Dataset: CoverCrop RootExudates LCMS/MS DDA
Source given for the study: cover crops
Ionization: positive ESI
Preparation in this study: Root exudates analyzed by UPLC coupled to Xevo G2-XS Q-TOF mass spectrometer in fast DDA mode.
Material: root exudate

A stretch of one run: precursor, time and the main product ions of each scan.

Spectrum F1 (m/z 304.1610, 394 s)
strong (>30%): 222.1123 159.0817 135.0810
medium (5-30%): 221.1085 197.0742 155.0273 107.0512
weak (<5%): 276.1965 223.1181 222.1523 194.1009 177.0954 165.0990 165.0899 160.0829 144.0606 142.1208 141.0706 140.1118 136.0895 136.0822 131.0842 125.0172 117.0714 100.0761 91.0562 83.0881 77.0393

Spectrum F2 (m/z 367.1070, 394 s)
strong (>30%): 326.1719 281.1023 195.0646 112.1132
medium (5-30%): 327.1171 326.1833 307.1952 285.1650 282.1080 268.2316 268.1563 258.1941 256.1898 247.0989 247.0873 239.1926 203.1268 203.0828 197.1155 189.1584 182.1954 182.1871 161.0599 143.0488 135.0876 135.0789 117.0730 105.0326

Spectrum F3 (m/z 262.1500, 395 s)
strong (>30%): 135.0810
medium (5-30%): 180.1021 140.1447 107.0502 86.0613
weak (<5%): 181.1062 163.0736 147.0670 143.0497 136.0934 136.0834 95.0506 83.0872 58.0649

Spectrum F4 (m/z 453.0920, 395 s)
strong (>30%): 229.0476 207.0657 149.0235
medium (5-30%): 265.1079 230.0521 208.0692 171.0064
weak (<5%): 395.0769 305.1024 247.0589 189.0554 150.0270 121.0288 112.1123

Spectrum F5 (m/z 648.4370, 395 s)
strong (>30%): 205.1445 147.1018 133.0858 103.0741 89.0605
medium (5-30%): 648.4319 631.4297 580.4072 413.2800 351.2403 307.2126 263.1894 250.1819 249.1734 235.1554 219.1600 191.1337 191.1247 177.1097 161.1192 148.1067 147.1126 131.1045 131.0719 117.0897 112.1111 103.0817 101.0603

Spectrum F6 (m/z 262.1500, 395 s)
strong (>30%): 135.0809
medium (5-30%): 180.1033 140.1449 107.0503 86.0607
weak (<5%): 181.1052 180.1151 168.1392 163.0774 147.0701 143.0567 143.0489 136.0864 115.0571 108.0523 95.0480 86.0681 83.0896 58.0660 55.0557

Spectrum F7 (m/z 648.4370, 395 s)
strong (>30%): 205.1474 191.1307 147.1032 133.0871 103.0759 89.0571
medium (5-30%): 631.4234 630.2667 409.2823 351.2504 307.2117 263.1812 249.1724 245.1801 235.1564 207.0692 189.1108 177.1227 177.1133 161.1218 161.1151 145.0857 117.0940 112.1157 101.0600 89.0644 87.0444 59.0477

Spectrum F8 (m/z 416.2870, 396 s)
strong (>30%): 334.2395 299.2024 271.2067 229.1585 201.1630
medium (5-30%): 398.3062 317.2228 316.2284 298.2148 272.2073 271.2188 253.2017 229.1687 202.1729 201.1733 199.1512 175.1503 173.1365 159.1189 149.0212

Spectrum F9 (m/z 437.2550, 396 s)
strong (>30%): 419.3271 310.1831 291.2086 290.1985
medium (5-30%): 420.2997 420.2695 419.2872 419.2629 356.2133 355.2600 355.2025 339.1888 338.1867 338.1735 337.2516 322.1793 319.2457 311.1838 303.2233 273.1026 265.1060 261.2080 261.1973 207.0694 162.0953 149.0231 147.0840 112.1113

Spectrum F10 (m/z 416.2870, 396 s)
strong (>30%): 335.2424 334.2374 271.2087 229.1642 201.1731 201.1642 112.1121
medium (5-30%): 399.3019 398.3135 355.2166 334.2642 317.2331 317.2162 316.2251 299.2219 299.2058 272.2078 253.2007 202.1668 199.1488 175.1517 173.1348 159.1197

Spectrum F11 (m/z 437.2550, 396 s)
strong (>30%): 419.3368 419.2732 338.1777 310.1828 290.2018 265.1083 207.0663 180.1089 112.1116
medium (5-30%): 420.3137 420.2808 419.2476 401.3232 355.2607 355.2155 339.1829 339.1513 337.2466 326.2184 320.1109 319.2455 311.1879 292.2147 292.2018 291.2162 291.2020 205.1030 149.0247

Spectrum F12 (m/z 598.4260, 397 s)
strong (>30%): 580.4357 572.8691 468.3552 467.3426 397.3104 284.2229 266.2122 114.0921 112.1144
medium (5-30%): 582.3510 581.4273 528.8801 517.2030 466.3697 448.3544 398.3105 396.3198 325.2211 301.2527 297.2204 285.2230 284.2360 283.2549 283.2315 266.2297 265.2523 265.2328 207.0674

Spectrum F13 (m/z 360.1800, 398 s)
strong (>30%): 343.2414 342.2082 304.2218 279.2112 278.2126 261.2043 260.2115 201.0870 173.0960 159.0805 135.0889 135.0803 123.0852 121.0666 121.0306
medium (5-30%): 319.1458 260.1933 243.1001 219.1079 219.0989 215.1061 201.0950 197.0959 130.0649 121.0734 121.0469 107.0607 107.0521

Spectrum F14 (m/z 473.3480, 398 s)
strong (>30%): 391.2968 375.2037 374.2751 131.0492
medium (5-30%): 445.1738 428.2816 413.3005 401.2592 392.3106 375.2753 365.1051 356.2533 353.3043 351.0816 332.1562 317.1730 303.1786 273.1353 249.1182 244.1448 229.1158 224.0781 218.1260 216.1389 146.0631 131.0900 114.0929 112.1106

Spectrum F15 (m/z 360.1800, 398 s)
strong (>30%): 304.2219 296.2297 279.2127 279.1941 252.1247 249.2247 243.0998 224.1227 197.1070 193.1085 173.0970 159.0841 158.1033 149.0260 135.0817 121.0639 121.0272 107.0553 100.1127
medium (5-30%): 278.2331 220.1315 219.1044 215.1063 136.0819 123.0808 121.0359 93.0748 79.0603

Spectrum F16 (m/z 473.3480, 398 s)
strong (>30%): 391.2932 375.1985 131.0495 112.1132
medium (5-30%): 456.2719 456.2325 455.2916 391.2216 389.2239 388.6907 374.2759 374.2631 373.2530 354.2276 331.1812 327.1957 317.1671 311.2178 303.1744 299.1832 262.1887 261.2438 257.9756 235.1038 207.0632 180.1476 149.0270 114.0901

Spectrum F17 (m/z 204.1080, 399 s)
strong (>30%): 122.0608 105.0338 79.0547
medium (5-30%): 77.0381
weak (<5%): 164.0601 123.0689 106.0369 104.0498 83.0873 77.0438 55.0551

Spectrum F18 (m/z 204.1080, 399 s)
strong (>30%): 122.0604 105.0341 79.0551
medium (5-30%): 106.0388 77.0391
weak (<5%): 176.0635 123.0618 104.0534 83.0864 80.0589 55.0539

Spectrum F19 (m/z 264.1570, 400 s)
strong (>30%): 204.1749 149.0246
medium (5-30%): 249.1725 234.1540 234.1445 207.0660 190.1601 121.0290
weak (<5%): 248.1747 248.1558 221.1468 221.1338 205.1769 189.0541 176.1434 163.1370

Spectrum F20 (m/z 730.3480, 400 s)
strong (>30%): 730.3573
medium (5-30%): 376.1627 156.0774
weak (<5%): 713.3502 712.3510 547.2979 521.2136 493.2195 412.2269 402.1443 377.1659 355.2025 319.1418 203.0834 157.0786 110.0720

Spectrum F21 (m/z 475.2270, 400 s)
strong (>30%): 420.1770 375.2006
medium (5-30%): 419.1743 389.2284 389.2167 385.2151 376.2188 376.1985 273.1273 210.1493 112.1131
weak (<5%): 404.2922 404.1452 376.2672 359.2378 331.1783 317.2020 317.1903 317.1662 303.1774 287.1476 273.1400 268.2202 259.1165 228.1604 215.0922 134.0963 114.0899

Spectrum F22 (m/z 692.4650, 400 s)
strong (>30%): 191.1290 147.1039 133.0872 103.0752 89.0612
medium (5-30%): 675.4466 675.2834 649.3921 351.2489 307.2170 303.1689 293.1982 280.1954 263.1844 252.2068 252.1957 250.1713 249.1855 249.1694 235.1490 205.1475 177.1131 146.0611 145.0860 129.0896 115.0798 112.1130 59.0505

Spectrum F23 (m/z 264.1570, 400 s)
strong (>30%): 249.1744 204.1755 149.0242
medium (5-30%): 250.1724 248.1679 234.1588 234.1488 221.1472 190.1619 176.1448 121.0301
weak (<5%): 250.1821 235.1538 221.1360 207.0732 207.0618 205.1798 163.1428 163.1318 148.1152 121.0392

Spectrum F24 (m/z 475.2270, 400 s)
strong (>30%): 420.1749 375.2009
medium (5-30%): 419.1739 389.2199 376.2676 376.2069 335.1085 273.1382 114.0904 112.1119 100.1132
weak (<5%): 431.1711 419.1570 403.2319 394.2230 390.2318 385.2368 376.2525 376.2365 361.3038 359.2496 359.2075 331.1704 269.0389 266.2108 259.1185 248.2179 210.1518

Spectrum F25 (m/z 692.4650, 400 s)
strong (>30%): 249.1724 191.1276 177.1127 147.1034 133.0874 89.0602
medium (5-30%): 675.4529 675.4218 541.3722 506.2680 496.2125 304.1619 293.2018 280.1903 252.1981 205.1518 205.1423 189.1107 171.1130 161.1164 160.1008 145.0852 143.1183 134.0906 129.0929 103.0831 103.0761 101.0595

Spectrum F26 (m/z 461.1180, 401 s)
strong (>30%): 389.2532 265.1073 207.0661
medium (5-30%): 403.1034 390.2555 266.1118 229.0497 149.0241 112.1166
weak (<5%): 404.1077 380.0648 371.2468 345.1411 208.0665 189.0670 189.0562 179.0331 120.0840

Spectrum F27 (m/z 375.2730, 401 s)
strong (>30%): 293.2231 211.1444 193.1337
medium (5-30%): 294.2257
weak (<5%): 275.2143 212.1491 194.1387

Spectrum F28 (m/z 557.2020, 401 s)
strong (>30%): 471.1852 453.1734 385.1477 367.1367 299.1112 281.1005
medium (5-30%): 472.1878 454.1724 386.1529 368.1426 282.1058 213.0749 195.0633
weak (<5%): 300.1249 300.1117

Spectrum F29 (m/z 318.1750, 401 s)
strong (>30%): 135.0808
medium (5-30%): 276.1965 237.1041 194.1178 176.1073 159.0809 136.0867
weak (<5%): 277.2024 237.1998 236.1771 236.1358 236.1227 226.2182 218.1173 194.1269 191.1077 191.0716 177.0897 165.0906 147.1180 142.1284 142.1205 121.0343 121.0259 114.0900 107.0575 107.0503 91.0563

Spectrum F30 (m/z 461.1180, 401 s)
strong (>30%): 389.2517 265.1086
medium (5-30%): 403.1021 390.2706 390.2538 266.1098 229.0527 207.0657 179.0354 149.0242 112.1160
weak (<5%): 380.0620 237.0795 120.0828

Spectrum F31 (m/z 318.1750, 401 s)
strong (>30%): 135.0803
medium (5-30%): 276.1981 237.1042 176.1077 159.0811 142.1238 107.0500
weak (<5%): 277.2050 237.2039 236.1284 236.1209 218.1166 194.1270 194.1160 191.1149 191.0760 191.0688 177.0920 163.0836 161.0605 160.0852 147.0817 142.0856 136.0840 131.0864 121.0280 114.0948 112.1114

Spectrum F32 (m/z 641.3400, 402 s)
strong (>30%): 277.1558 184.1339 120.0815
medium (5-30%): 641.3331 460.2818 303.2079 278.1577 146.0614
weak (<5%): 461.2965 461.2773 329.1989 329.1838 304.2110 303.2196 278.1705 259.1430 231.1513 220.1321 207.0684 203.0815 185.1388 177.1037 156.1399 127.1116 121.0860 118.0653 103.0527

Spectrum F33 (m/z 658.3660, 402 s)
strong (>30%): 641.2301 640.3159 561.3494 530.8546 316.1770 302.1267 254.1467 188.1042 177.1050 166.0896 144.0731 120.0896 112.1099
medium (5-30%): 563.4144 413.1215 155.1005

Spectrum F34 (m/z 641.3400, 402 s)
strong (>30%): 277.1558 184.1341 120.0821
medium (5-30%): 460.2816 303.2072 278.1683 146.0589
weak (<5%): 461.2955 460.3051 330.1927 329.1904 304.2118 282.1141 278.1537 265.1096 231.1566 220.1377 203.0910 185.1382 177.1054 156.1460 156.1330 146.0673 127.1148 121.0861 112.1094 103.0624 103.0545

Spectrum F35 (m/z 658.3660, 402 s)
strong (>30%): 658.3575
medium (5-30%): 641.3977 640.4039 637.3361 617.2678 614.4664 599.6583 581.4348 543.3714 537.9215 510.3653 420.2066 406.3409 406.1835 381.1776 371.1732 317.1870 265.1053 251.1046 210.1126 206.1143 188.1053 149.0227 144.0746 100.1129

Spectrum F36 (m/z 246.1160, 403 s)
strong (>30%): 231.0988 231.0833 218.1035 203.0832 190.0790 189.0842 189.0736 189.0540 168.0875 167.0875 167.0723 165.0722 164.0056 160.1112 153.0589 149.0177 148.1130 141.0663 135.1151 135.1030 131.0877 129.0691 117.0728 115.0561 107.0920 105.0702 91.0535 83.0577

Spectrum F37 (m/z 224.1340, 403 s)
strong (>30%): 99.0810
medium (5-30%): 142.0868 83.0870 72.0822 55.0542
weak (<5%): 210.1277 167.0653 153.0693 152.0681 152.0614 151.0553 143.0923 114.0916 113.0559 100.0881 100.0826 79.0558 71.0868 58.0710 58.0650

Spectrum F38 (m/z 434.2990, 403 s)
strong (>30%): 352.2500 180.1391
medium (5-30%): 416.2925 353.2507 322.2389 304.2256 236.1677 224.1652 206.1566 152.1436 112.1127
weak (<5%): 404.3132 334.2518 323.2463 306.2434 288.2284 254.1773 225.0641 179.1575 162.1387 126.1319 126.1256 114.0921 99.0872 99.0805 97.0776 83.0861 82.0676

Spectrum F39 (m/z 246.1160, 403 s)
strong (>30%): 168.0864 160.1118 159.1182 147.0436 141.0728 115.0532 91.0597
medium (5-30%): 231.1034 216.0901 192.0840 190.1067 190.0764 189.0577 187.1471 168.0786 165.1360 165.0998 164.0806 164.0670 148.1206 147.1124 146.0986 135.0846 134.0925 133.0617 131.0875 117.0417 115.0595

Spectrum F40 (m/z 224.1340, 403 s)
strong (>30%): 99.0805
medium (5-30%): 142.0873 83.0903 83.0844 72.0817 55.0551
weak (<5%): 153.0718 152.0645 151.0526 143.0900 124.0793 114.0927 113.0598 100.0899 100.0827 84.0931 81.0722 71.0858 58.0659

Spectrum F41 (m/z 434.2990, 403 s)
strong (>30%): 352.2490 180.1392
medium (5-30%): 353.2610 353.2459 322.2397 304.2301 224.1668 206.1554 179.1557 152.1466 112.1144
weak (<5%): 417.3020 417.2335 416.2982 404.3148 336.2570 334.2402 288.2344 281.1351 236.1748 225.0723 222.1524 212.0831 165.1382 163.1341 152.1396 114.0924 99.0822

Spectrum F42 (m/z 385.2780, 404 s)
strong (>30%): 184.1711 166.1239 114.0922
medium (5-30%): 254.2133 201.1947 185.1742 167.1236 138.1272 115.0959
weak (<5%): 346.4109 345.2195 339.1410 304.1734 286.2018 279.2148 255.2112 254.2270 253.2355 253.2222 223.1302 221.1312 154.1267 132.1003 121.1058 112.1119 88.1154 88.1105 81.0719

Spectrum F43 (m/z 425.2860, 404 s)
strong (>30%): 425.2813 112.1125
medium (5-30%): 408.2709 398.2522 344.1964 343.2114 326.6713 268.2214 220.9779 215.0576 210.1510 202.9646 196.1722 135.0813 133.0914 131.0911 117.0927 117.0868 115.1067 114.0912 100.1200 100.1116 59.0488
weak (<5%): 344.2420 297.2414 273.2250 166.1245 117.1014

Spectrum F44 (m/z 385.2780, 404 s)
strong (>30%): 184.1709 166.1229 138.1299 114.0914
medium (5-30%): 368.2228 304.2217 304.1631 279.2071 254.2208 253.2330 243.1388 201.1998 162.1005 135.0816 132.1015 121.1058 115.0939 114.1012 112.1185 88.1131
weak (<5%): 368.2928 280.2000 205.1109 203.0650 166.0847 139.1302 132.1083 86.0986

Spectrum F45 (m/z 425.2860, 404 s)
strong (>30%): 425.2799 117.0938 112.1130 59.0486
medium (5-30%): 407.3250 325.2047 305.1747 305.1000 266.2122 262.1595 237.2457 235.2281 234.1534 213.1975 211.1385 202.9650 192.1452 192.1351 170.1647 157.0502 136.0896 135.0875 135.0789 114.0964 114.0904 100.1110 99.0906 99.0833

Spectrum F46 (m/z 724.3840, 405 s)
strong (>30%): 543.3183 292.1299 252.1974 146.0606 129.0666
medium (5-30%): 544.3218 473.2048 293.1339 224.2013 147.0766
weak (<5%): 578.3274 526.2922 474.2047 397.2503 371.2710 299.1403 282.1112 275.1019 274.1202 253.2005 235.1091 225.2050 130.0715 130.0508 120.0831 118.0661 101.0724

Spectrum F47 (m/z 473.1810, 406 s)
strong (>30%): 146.0616
medium (5-30%): 473.1765 147.0741 130.0524 129.0660 118.0648
weak (<5%): 455.2177 391.2937 391.2242 387.2590 359.1875 352.7959 265.1171 265.1071 253.1005 250.1423 217.2097 209.1676 149.0220 147.0615 129.0771 120.0819 118.0744 114.0965 114.0907 112.1177 91.0564 88.0497

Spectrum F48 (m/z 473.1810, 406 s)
strong (>30%): 146.0603
medium (5-30%): 473.1851 456.3635 314.2262 207.0631 190.1578 149.0236 147.0773 147.0647 129.0653 119.0908 118.0663 112.1137
weak (<5%): 391.1938 374.2852 372.2178 360.2323 336.1942 333.1909 302.2236 250.1499 196.1430 194.0387 192.1121 188.1174 181.1661 126.1274 91.0570

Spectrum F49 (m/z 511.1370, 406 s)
strong (>30%): 265.1080
medium (5-30%): 287.0902 266.1125 207.0657 149.0240
weak (<5%): 453.1177 305.1042 247.0595 208.0683 189.0562 150.0289

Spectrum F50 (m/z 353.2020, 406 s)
strong (>30%): 309.3468 295.1233 272.1513 271.1889 271.1611
medium (5-30%): 310.2534 307.1952 300.7144 295.0760 294.1289 282.1507 272.2155 258.1029 227.1150 196.2071 190.0602 185.0796 166.1328 166.0611 166.0287 163.1012 161.1131 149.0191 146.0968 128.0334 110.1016 97.0673 83.0864

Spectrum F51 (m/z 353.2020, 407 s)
strong (>30%): 353.2037 336.2398 277.1598 272.1508 271.1852 253.1381 202.0974 190.0588 177.1081 150.0947 112.1133 109.0996 100.1171 98.9896 98.1034
medium (5-30%): 297.0368 272.0992 271.1476 223.1075 221.1107 211.1171 189.1023 175.1490 155.0878 148.0792 145.0726 135.0940 126.1288
